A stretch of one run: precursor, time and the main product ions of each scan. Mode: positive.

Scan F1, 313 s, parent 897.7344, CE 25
80.0558 : 18; 82.0714 : 17; 293.6891 : 17; 550.3476 : 16; 830.3143 : 17; 897.7437 : 100

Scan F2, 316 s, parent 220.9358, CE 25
80.0682 : 2; 81.0708 : 2; 90.9776 : 100; 95.0861 : 4; 105.0702 : 2; 109.1019 : 2; 119.0862 : 2; 121.1014 : 3; 123.0814 : 2; 161.1336 : 2; 168.0385 : 2; 175.1124 : 4; 175.1486 : 2; 178.9772 : 3; 179.9034 : 2; 203.1438 : 2; 203.1802 : 4; 203.2027 : 2

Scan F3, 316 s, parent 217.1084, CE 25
79.0554 : 3; 80.9487 : 14; 83.0502 : 4; 89.0603 : 4; 90.9775 : 5; 97.0655 : 4; 101.0607 : 5; 111.0450 : 26; 125.0597 : 5; 125.0967 : 3; 129.0551 : 9; 133.1020 : 5; 135.1172 : 4; 143.0709 : 24; 147.1175 : 6; 153.0917 : 4; 155.0710 : 45; 161.0814 : 6; 161.1336 : 3; 173.0816 : 44; 199.0968 : 7; 217.1068 : 100

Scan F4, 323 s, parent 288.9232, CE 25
90.9776 : 100; 168.0198 : 1; 220.9354 : 47; 271.1706 : 2

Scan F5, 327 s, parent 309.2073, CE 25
81.0705 : 12; 90.9774 : 32; 95.0862 : 27; 137.0964 : 11; 144.8812 : 12; 145.8954 : 11; 147.1170 : 12; 149.1328 : 11; 162.1349 : 11; 164.9215 : 12; 165.0923 : 24; 179.1077 : 12; 193.1226 : 37; 221.1554 : 19; 227.1812 : 11; 245.1914 : 40; 263.2017 : 26; 273.1876 : 45; 277.2178 : 39; 291.1970 : 100; 291.2307 : 18; 309.2032 : 50

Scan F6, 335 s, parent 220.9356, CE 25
90.9776 : 100; 93.0706 : 2; 95.0498 : 2; 95.0866 : 4; 107.0862 : 2; 109.1019 : 2; 119.0864 : 3; 121.1027 : 3; 133.1022 : 3; 147.1176 : 2; 149.0592 : 1; 161.1337 : 2; 171.8758 : 2; 175.1127 : 3; 197.9551 : 2; 203.1078 : 5; 203.1807 : 2

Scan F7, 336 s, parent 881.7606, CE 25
85.0737 : 1; 97.9702 : 3; 108.9366 : 1; 114.9348 : 1; 184.0738 : 1; 265.2542 : 1; 371.2909 : 1; 432.7517 : 1; 457.7298 : 1; 577.5204 : 5; 579.5362 : 1; 580.5419 : 1; 599.5032 : 9; 603.5368 : 2; 625.5172 : 7; 774.9051 : 1; 881.7589 : 100

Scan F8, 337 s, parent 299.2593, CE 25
81.0708 : 84; 83.0865 : 93; 85.1022 : 22; 95.0863 : 86; 97.1021 : 100; 109.1019 : 53; 111.1178 : 51; 123.1177 : 45; 133.1021 : 29; 135.1179 : 27; 141.1278 : 43; 149.1336 : 25; 155.1440 : 34; 161.1333 : 32; 164.9216 : 34; 175.1488 : 25; 193.1596 : 24; 245.2276 : 81; 253.2534 : 27; 263.2378 : 64; 281.2456 : 22; 299.2558 : 52

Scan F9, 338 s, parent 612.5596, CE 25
83.0860 : 8; 91.0582 : 15; 167.0565 : 12; 239.0969 : 28; 240.0978 : 8; 241.0942 : 13; 245.2257 : 7; 285.0137 : 26; 287.0095 : 11; 299.0635 : 24; 300.0654 : 9; 301.0619 : 19; 313.2745 : 37; 339.2904 : 37; 355.0711 : 51; 356.0717 : 30; 357.0698 : 100; 375.0803 : 7; 417.0348 : 8; 420.9941 : 12; 447.2627 : 7; 577.5209 : 49

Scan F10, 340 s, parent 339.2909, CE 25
81.0707 : 20; 83.0864 : 28; 92.0653 : 13; 95.0864 : 35; 97.1018 : 29; 107.0859 : 15; 109.1017 : 26; 110.9330 : 15; 121.1022 : 31; 123.1177 : 14; 142.9884 : 16; 144.8889 : 14; 199.8586 : 13; 233.2263 : 20; 243.2120 : 13; 279.2314 : 41; 339.2900 : 100

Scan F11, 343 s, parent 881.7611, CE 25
97.9702 : 3; 229.9223 : 1; 569.1543 : 1; 577.5214 : 5; 579.5365 : 1; 580.5385 : 1; 591.5887 : 1; 599.5059 : 8; 603.5356 : 4; 625.5203 : 6; 881.7585 : 100

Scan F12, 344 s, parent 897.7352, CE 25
80.0938 : 14; 88.2774 : 13; 88.6581 : 13; 92.1998 : 15; 182.5816 : 20; 211.4611 : 14; 301.5422 : 15; 342.4334 : 15; 897.7449 : 100

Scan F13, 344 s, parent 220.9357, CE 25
76.9514 : 2; 77.0197 : 1; 81.0707 : 2; 90.9776 : 100; 93.0708 : 3; 95.0864 : 3; 119.0859 : 2; 121.1017 : 2; 133.1013 : 2; 147.1173 : 2; 150.9817 : 2; 161.1325 : 2; 168.9934 : 3; 175.1116 : 2; 178.9773 : 2; 179.8858 : 2; 185.1329 : 2; 203.1066 : 2; 203.1439 : 3; 203.1788 : 3

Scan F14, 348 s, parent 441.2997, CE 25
90.9776 : 9; 138.0791 : 4; 158.9649 : 4; 164.9204 : 4; 168.0306 : 3; 294.8802 : 4; 315.1583 : 8; 441.2985 : 100

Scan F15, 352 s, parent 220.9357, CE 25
80.0435 : 2; 81.0709 : 3; 90.9776 : 100; 95.0863 : 2; 97.0091 : 2; 119.0860 : 2; 121.1021 : 2; 133.1026 : 2; 158.0038 : 2; 175.1127 : 2; 203.1078 : 2; 203.1796 : 3; 209.8629 : 2

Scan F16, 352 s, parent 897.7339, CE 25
103.0350 : 19; 124.0616 : 21; 215.0739 : 20; 442.9695 : 22; 472.8205 : 23; 498.2715 : 23; 508.8735 : 26; 897.7327 : 100

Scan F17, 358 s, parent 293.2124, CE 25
81.0707 : 17; 90.9774 : 11; 95.0500 : 6; 95.0863 : 13; 101.0605 : 10; 107.0865 : 8; 109.1022 : 7; 123.0813 : 11; 131.0858 : 8; 133.1027 : 6; 135.1173 : 7; 149.0244 : 8; 149.0972 : 7; 163.1129 : 8; 173.1346 : 7; 177.1295 : 9; 179.1448 : 8; 247.2061 : 17; 257.1906 : 18; 275.1707 : 10; 275.2020 : 71; 293.2112 : 100

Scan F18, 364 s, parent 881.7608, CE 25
97.9702 : 3; 123.1174 : 1; 238.7891 : 1; 242.8437 : 1; 260.8786 : 1; 325.3806 : 1; 577.5208 : 6; 579.5336 : 1; 580.5430 : 2; 599.5045 : 10; 603.5357 : 3; 607.5580 : 1; 608.5684 : 1; 625.5208 : 6; 881.7587 : 100

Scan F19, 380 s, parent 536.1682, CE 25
91.0581 : 4; 149.0454 : 8; 167.0560 : 27; 220.7575 : 2; 223.0638 : 5; 225.0443 : 2; 239.0945 : 9; 281.0512 : 11; 283.0294 : 2; 299.0235 : 4; 299.0626 : 100; 314.2950 : 2; 344.9781 : 12; 359.0299 : 11; 415.0379 : 25; 503.1093 : 9

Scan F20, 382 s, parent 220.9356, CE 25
90.9775 : 100; 93.0704 : 2; 95.0862 : 4; 99.9084 : 2; 107.0866 : 2; 123.1187 : 2; 147.1167 : 2; 161.1330 : 2; 168.8076 : 2; 196.9881 : 2; 203.1088 : 3

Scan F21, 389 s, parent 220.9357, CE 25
81.0706 : 3; 90.9775 : 100; 93.0706 : 3; 97.0648 : 2; 110.9271 : 2; 133.1024 : 2; 147.1183 : 2; 150.9817 : 2; 154.1466 : 2; 157.1016 : 2; 161.1326 : 3; 168.9929 : 2; 175.1123 : 3; 185.1335 : 2; 197.9532 : 2; 203.1087 : 2; 203.1796 : 3

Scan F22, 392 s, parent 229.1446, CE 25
81.0706 : 14; 83.0864 : 7; 95.0864 : 11; 109.0658 : 8; 109.1020 : 100; 111.0811 : 6; 119.0866 : 8; 123.0812 : 7; 123.1181 : 6; 127.0758 : 7; 137.0605 : 16; 137.0962 : 8; 147.1176 : 12; 151.0758 : 8; 155.0696 : 5; 155.1076 : 13; 165.0912 : 9; 165.1278 : 6; 169.0865 : 6; 173.1181 : 41; 187.0968 : 5; 229.1433 : 72

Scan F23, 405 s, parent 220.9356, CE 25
79.9315 : 2; 90.9775 : 100; 95.0500 : 2; 95.0862 : 3; 97.0089 : 2; 119.0860 : 2; 133.1020 : 3; 147.1173 : 2; 168.9946 : 2; 175.1127 : 2; 179.9037 : 2; 184.0473 : 2; 203.1452 : 2; 206.1647 : 2

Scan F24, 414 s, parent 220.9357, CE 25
77.9051 : 2; 81.0708 : 2; 86.0644 : 2; 90.9776 : 100; 93.0711 : 3; 95.0865 : 3; 109.0651 : 2; 119.0870 : 2; 121.1026 : 2; 147.1177 : 3; 175.1126 : 4; 175.1492 : 3; 193.1233 : 3; 203.1088 : 2; 203.1454 : 3; 203.1802 : 2

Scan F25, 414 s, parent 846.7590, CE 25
81.0708 : 19; 184.0732 : 38; 272.2088 : 20; 280.3282 : 19; 527.7319 : 20; 547.4714 : 41; 549.4862 : 76; 573.4880 : 68; 575.5051 : 100; 663.4846 : 26

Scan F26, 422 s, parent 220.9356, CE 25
81.0709 : 3; 90.9776 : 100; 95.0866 : 3; 109.1016 : 2; 110.9226 : 3; 123.1186 : 2; 147.1169 : 3; 161.1339 : 3; 168.9938 : 2; 170.1387 : 2; 175.1131 : 2; 203.1081 : 3; 203.1814 : 2

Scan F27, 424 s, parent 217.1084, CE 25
80.9488 : 21; 90.9777 : 9; 95.0860 : 3; 97.0655 : 4; 101.0604 : 4; 111.0449 : 23; 115.0753 : 3; 121.1020 : 3; 125.0606 : 3; 125.0960 : 3; 129.0550 : 8; 133.1017 : 3; 135.1174 : 4; 143.0710 : 22; 147.1175 : 4; 153.0913 : 4; 155.0710 : 39; 161.0814 : 5; 161.1325 : 4; 173.0816 : 42; 199.0975 : 6; 217.1065 : 100

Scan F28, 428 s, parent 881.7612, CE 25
95.0863 : 1; 97.9702 : 3; 108.1452 : 1; 184.0747 : 2; 202.2244 : 1; 557.5699 : 1; 577.5215 : 5; 579.5334 : 1; 580.5368 : 2; 599.5015 : 9; 603.5398 : 4; 604.8158 : 1; 625.5200 : 7; 800.1890 : 1; 881.7587 : 100

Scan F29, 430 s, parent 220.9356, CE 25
81.0707 : 3; 90.9776 : 100; 93.0710 : 2; 95.0868 : 2; 109.0657 : 2; 110.9173 : 2; 123.1174 : 2; 133.1022 : 2; 137.1345 : 2; 147.1172 : 2; 161.1326 : 2; 175.1125 : 4; 175.1490 : 3; 203.1079 : 3; 203.1435 : 2; 203.1801 : 3

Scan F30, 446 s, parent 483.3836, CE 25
89.0602 : 3; 95.0868 : 2; 97.1021 : 4; 109.1022 : 3; 111.0816 : 2; 122.9227 : 2; 125.0966 : 4; 133.0865 : 3; 189.1133 : 4; 442.3054 : 4; 483.3827 : 100

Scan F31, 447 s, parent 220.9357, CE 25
81.0709 : 2; 90.9775 : 100; 95.0863 : 3; 104.9541 : 2; 109.1019 : 2; 119.0870 : 2; 161.0963 : 2; 161.1335 : 2; 175.1123 : 3; 178.9785 : 2; 203.1447 : 2; 203.1801 : 2

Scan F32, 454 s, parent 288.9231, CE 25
90.9776 : 100; 200.8660 : 1; 220.9353 : 51; 220.9605 : 1; 238.9474 : 1; 271.1706 : 2

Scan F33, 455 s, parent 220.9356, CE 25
77.9847 : 2; 79.0546 : 2; 90.9775 : 100; 93.0705 : 4; 95.0861 : 3; 97.0081 : 2; 109.1018 : 4; 121.1017 : 2; 133.1019 : 3; 147.0802 : 2; 178.9770 : 2; 197.1926 : 2; 203.1069 : 4; 203.1434 : 4; 203.1801 : 4; 206.1624 : 2

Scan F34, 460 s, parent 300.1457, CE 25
75.0383 : 2; 83.0865 : 2; 89.0606 : 2; 98.1045 : 2; 125.1331 : 2; 168.0285 : 2; 169.9859 : 3; 265.1819 : 2; 300.1456 : 100

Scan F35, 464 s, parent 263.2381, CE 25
81.0708 : 25; 93.0706 : 6; 95.0863 : 28; 107.0866 : 8; 109.1021 : 21; 119.0861 : 11; 121.1019 : 15; 123.1181 : 9; 133.1023 : 16; 135.1179 : 13; 137.1335 : 8; 147.1177 : 18; 149.1335 : 12; 161.1334 : 14; 163.1489 : 9; 164.9216 : 14; 165.1651 : 9; 175.1493 : 10; 177.1648 : 6; 189.1648 : 6; 245.2272 : 59; 263.2370 : 100

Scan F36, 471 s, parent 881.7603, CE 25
81.0708 : 2; 83.0863 : 1; 85.1023 : 1; 95.0863 : 1; 97.1019 : 1; 97.9701 : 3; 109.1022 : 1; 184.0741 : 1; 265.0100 : 1; 265.2531 : 1; 283.0199 : 43; 313.2745 : 3; 415.2240 : 1; 577.5204 : 6; 579.5308 : 1; 580.5362 : 1; 599.5046 : 15; 603.5354 : 3; 621.4877 : 11; 625.5189 : 6; 639.4968 : 1; 881.7581 : 100

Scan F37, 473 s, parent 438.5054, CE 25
89.0607 : 1; 133.0864 : 1; 164.9202 : 1; 229.0454 : 1; 239.1496 : 2; 438.5052 : 100

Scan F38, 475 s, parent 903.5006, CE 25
81.0704 : 2; 95.0865 : 3; 109.1016 : 1; 121.1014 : 2; 265.2541 : 3; 268.9808 : 2; 286.9914 : 100; 305.0020 : 5; 339.2922 : 2; 349.2121 : 2; 437.2062 : 2; 485.2078 : 4; 601.5217 : 2; 603.5374 : 26; 604.5407 : 2; 605.5517 : 3; 625.5222 : 2; 626.5282 : 3; 629.5519 : 2; 647.2602 : 2; 741.4485 : 1; 903.5010 : 80

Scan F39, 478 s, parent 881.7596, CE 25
81.0708 : 2; 83.0863 : 2; 91.0552 : 1; 93.0708 : 1; 95.0865 : 2; 97.9701 : 3; 109.1019 : 1; 184.0738 : 1; 203.0538 : 2; 239.2366 : 1; 265.0090 : 3; 283.0199 : 100; 313.2744 : 9; 415.2215 : 1; 577.5217 : 5; 599.5052 : 18; 603.5391 : 3; 621.4879 : 30; 625.2800 : 1; 625.5196 : 5; 639.4982 : 2; 881.7540 : 97

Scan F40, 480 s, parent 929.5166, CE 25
226.8132 : 2; 265.0102 : 1; 268.9809 : 2; 286.9913 : 100; 305.0013 : 4; 349.2103 : 1; 463.2223 : 2; 485.2043 : 3; 625.2753 : 2; 629.5559 : 2; 647.2586 : 2; 767.4628 : 2; 929.5168 : 80

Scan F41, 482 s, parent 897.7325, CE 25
80.9855 : 9; 114.8927 : 8; 145.0159 : 9; 209.0371 : 9; 295.0284 : 9; 397.6654 : 10; 575.4984 : 11; 727.6348 : 11; 897.7277 : 100

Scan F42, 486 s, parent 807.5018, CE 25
86.0974 : 6; 110.0220 : 1; 120.9669 : 6; 125.0006 : 3; 184.0742 : 100; 185.0776 : 11; 186.0782 : 1; 207.9993 : 34; 209.0021 : 3; 229.0782 : 1; 313.2748 : 1; 314.2785 : 1; 600.5117 : 3; 621.4855 : 1; 622.4918 : 12; 720.4645 : 3

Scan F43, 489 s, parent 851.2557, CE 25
81.0707 : 4; 91.0585 : 5; 95.0863 : 5; 109.1018 : 4; 184.0736 : 4; 223.0645 : 4; 239.2372 : 5; 285.0113 : 7; 299.0633 : 10; 300.0630 : 5; 355.0717 : 24; 356.0724 : 19; 359.0295 : 12; 360.0302 : 8; 371.1033 : 4; 372.1033 : 4; 429.0902 : 6; 430.0883 : 5; 551.5048 : 43; 576.5091 : 5; 577.5211 : 100; 763.4291 : 5

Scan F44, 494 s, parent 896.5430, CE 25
86.0973 : 14; 92.0587 : 3; 146.9822 : 23; 203.1797 : 1; 337.2738 : 3; 489.2380 : 3; 502.3343 : 2; 526.3319 : 3; 623.5071 : 8; 645.4876 : 100; 645.5900 : 1; 769.3189 : 2; 769.4807 : 52; 769.6468 : 1; 828.5542 : 79

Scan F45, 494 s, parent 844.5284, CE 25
86.0973 : 30; 146.9822 : 2; 162.9563 : 65; 184.0741 : 7; 226.7985 : 7; 305.9447 : 2; 351.3802 : 2; 588.1998 : 8; 623.5059 : 4; 645.4896 : 3; 661.4591 : 20; 785.4548 : 100; 844.5265 : 59

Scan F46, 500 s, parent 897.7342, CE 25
86.0970 : 18; 94.9727 : 12; 126.8346 : 12; 146.9828 : 17; 295.0213 : 14; 435.8725 : 12; 646.4897 : 52; 770.4847 : 29; 829.5466 : 59; 897.7324 : 100

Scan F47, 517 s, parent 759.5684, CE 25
86.0974 : 5; 125.0006 : 3; 167.0556 : 2; 184.0742 : 100; 185.0777 : 29; 186.0787 : 17; 187.0812 : 3; 239.0961 : 2; 299.0623 : 4; 300.0640 : 2; 359.0277 : 2; 360.0299 : 1; 416.0374 : 1; 759.5728 : 9

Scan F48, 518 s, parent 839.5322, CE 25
94.0563 : 1; 110.9242 : 1; 146.9821 : 1; 165.8686 : 1; 184.0744 : 2; 225.8072 : 1; 313.2750 : 3; 351.2272 : 3; 407.2567 : 3; 663.4993 : 100; 663.6059 : 1; 663.6367 : 2; 779.5308 : 2; 839.5310 : 21

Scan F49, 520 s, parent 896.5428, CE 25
86.0963 : 13; 92.0578 : 2; 92.0652 : 1; 146.9823 : 22; 441.2365 : 1; 478.3313 : 2; 513.2395 : 3; 550.3312 : 4; 623.5062 : 11; 645.4879 : 100; 769.4809 : 65; 828.5544 : 84

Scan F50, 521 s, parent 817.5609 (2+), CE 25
86.0974 : 13; 146.9826 : 11; 184.0742 : 100; 301.5530 : 2; 478.3313 : 17; 491.2566 : 3; 550.3314 : 32; 621.4883 : 4; 622.4922 : 4; 623.5073 : 7; 645.4880 : 41; 646.4885 : 4; 745.4722 : 2; 769.4821 : 26; 770.4818 : 2; 805.5582 : 2; 806.5699 : 16; 817.5666 : 3; 828.5512 : 35; 829.5549 : 3; 900.5486 : 3; 1084.7704 : 4

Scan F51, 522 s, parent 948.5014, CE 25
86.0973 : 17; 92.0595 : 3; 104.1080 : 2; 146.9824 : 21; 184.0745 : 3; 226.7862 : 4; 226.8124 : 2; 281.0130 : 7; 297.0066 : 3; 315.0186 : 4; 325.0023 : 19; 326.0047 : 6; 326.0602 : 2; 478.3311 : 3; 550.3332 : 8; 623.5038 : 12; 645.4879 : 100; 646.4883 : 5; 769.4800 : 63; 828.5535 : 85; 844.5147 : 2; 890.5172 : 3

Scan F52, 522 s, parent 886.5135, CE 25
86.0973 : 17; 92.0589 : 4; 110.9253 : 2; 146.9825 : 25; 184.0737 : 11; 478.3330 : 8; 513.2344 : 3; 550.3295 : 7; 551.3290 : 6; 623.5056 : 12; 624.5110 : 2; 645.4871 : 100; 646.4908 : 15; 647.4979 : 2; 686.2370 : 3; 687.2382 : 2; 769.4800 : 72; 770.4769 : 7; 828.3734 : 2; 828.5541 : 87; 829.5620 : 8; 830.5551 : 2

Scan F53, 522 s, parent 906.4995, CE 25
86.0974 : 32; 146.9827 : 7; 283.9987 : 27; 383.1663 : 8; 419.2578 : 6; 478.3311 : 46; 491.2564 : 6; 550.3319 : 100; 551.3354 : 6; 578.2567 : 7; 605.5485 : 6; 606.5546 : 8; 623.5069 : 11; 645.4874 : 25; 646.4891 : 9; 650.2554 : 20; 769.4774 : 9; 801.4177 : 9; 828.5520 : 12; 829.5624 : 7; 860.4929 : 50; 906.4982 : 23

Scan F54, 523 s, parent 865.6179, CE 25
86.0973 : 5; 104.1078 : 1; 125.0009 : 2; 184.0742 : 100; 185.0771 : 2; 227.1608 : 3; 478.3330 : 1; 550.3288 : 1; 551.3337 : 2; 806.5755 : 14; 807.5727 : 3

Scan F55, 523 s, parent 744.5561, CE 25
86.0973 : 4; 125.0004 : 2; 184.0742 : 100; 744.5586 : 5

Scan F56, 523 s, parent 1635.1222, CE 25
85.4953 : 2; 86.0973 : 21; 92.0588 : 3; 146.9823 : 22; 161.3643 : 1; 198.0898 : 6; 207.1283 : 1; 441.2396 : 2; 513.2397 : 3; 623.5064 : 10; 624.5098 : 2; 645.4874 : 100; 646.4910 : 20; 769.4804 : 60; 770.4841 : 12; 820.5883 : 3; 828.5537 : 85; 829.5573 : 19; 1635.1210 : 1

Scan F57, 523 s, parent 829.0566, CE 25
86.0973 : 16; 92.0588 : 1; 95.0863 : 1; 146.9824 : 30; 441.2398 : 2; 513.2391 : 3; 623.5066 : 12; 645.3917 : 1; 645.4875 : 100; 646.4912 : 2; 769.4808 : 45; 770.4789 : 1

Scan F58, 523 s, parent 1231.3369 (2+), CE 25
85.4945 : 2; 86.0973 : 14; 92.0579 : 3; 92.0653 : 1; 146.9824 : 15; 184.0740 : 1; 198.0897 : 3; 301.5326 : 1; 478.3315 : 1; 513.2382 : 2; 623.5060 : 8; 624.5097 : 2; 645.4877 : 87; 646.4911 : 15; 769.4807 : 64; 770.4839 : 13; 820.5878 : 2; 828.5541 : 100; 829.5577 : 22; 1231.3422 : 3; 1634.1257 : 3; 1635.1274 : 2

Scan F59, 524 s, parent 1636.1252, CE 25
85.4953 : 2; 86.0973 : 31; 87.1006 : 2; 92.0588 : 3; 92.1703 : 3; 146.9824 : 36; 198.0898 : 9; 441.2392 : 2; 513.2397 : 3; 623.5065 : 10; 624.5098 : 8; 645.4877 : 100; 646.4910 : 78; 647.4955 : 12; 769.4810 : 55; 770.4843 : 49; 771.4882 : 8; 820.5890 : 2; 821.5914 : 2; 828.5544 : 77; 829.5573 : 75; 830.5616 : 12

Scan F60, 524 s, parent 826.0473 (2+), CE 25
86.0974 : 28; 367.1955 : 14; 478.3313 : 99; 479.3350 : 13; 550.3324 : 100; 551.3347 : 16; 623.5062 : 28; 624.5118 : 8; 661.4269 : 11; 697.4269 : 20; 697.9282 : 14; 712.2729 : 8; 785.4448 : 15; 826.0471 : 33; 844.5211 : 25; 845.5297 : 9; 916.5229 : 11; 968.5167 : 10; 1100.7667 : 18; 1101.7599 : 8; 1172.7646 : 16; 1173.7649 : 8

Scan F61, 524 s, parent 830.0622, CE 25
86.0973 : 16; 87.1006 : 2; 95.0863 : 1; 146.9824 : 32; 147.9859 : 2; 441.2395 : 1; 513.2402 : 2; 514.2432 : 2; 623.5063 : 2; 624.5096 : 11; 645.4883 : 16; 646.4908 : 100; 647.4942 : 2; 769.4818 : 5; 770.4841 : 44; 771.4869 : 1; 828.5544 : 1

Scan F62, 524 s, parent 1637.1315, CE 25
86.0973 : 38; 87.1007 : 4; 92.1702 : 3; 146.9824 : 39; 184.0741 : 4; 198.0899 : 12; 550.3317 : 3; 623.5059 : 8; 624.5102 : 10; 625.5153 : 5; 645.4880 : 80; 646.4911 : 100; 647.4958 : 51; 648.5009 : 6; 769.4813 : 42; 770.4844 : 60; 771.4882 : 34; 772.4935 : 5; 828.5544 : 55; 829.5578 : 85; 830.5616 : 56; 831.5665 : 9

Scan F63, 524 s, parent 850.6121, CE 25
81.0709 : 3; 86.0972 : 5; 95.0865 : 2; 104.1081 : 1; 109.1017 : 1; 125.0006 : 2; 184.0742 : 100; 239.2375 : 1; 355.0728 : 2; 400.7588 : 1; 443.2205 : 1; 549.4910 : 2; 550.3348 : 2; 551.5064 : 7; 576.5029 : 3; 577.5214 : 20; 578.5225 : 3; 677.8084 : 1; 806.5742 : 16

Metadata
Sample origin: Mus musculus
Mass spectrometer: Thermo Q Exactive Plus Orbitrap
Genotype: LBP overexpression knock-in (LBP KI/KI)
Material: liver
Time: 16 weeks
Treatment: high-fat diet
Method: positive mode, reversed phase C18
Sample: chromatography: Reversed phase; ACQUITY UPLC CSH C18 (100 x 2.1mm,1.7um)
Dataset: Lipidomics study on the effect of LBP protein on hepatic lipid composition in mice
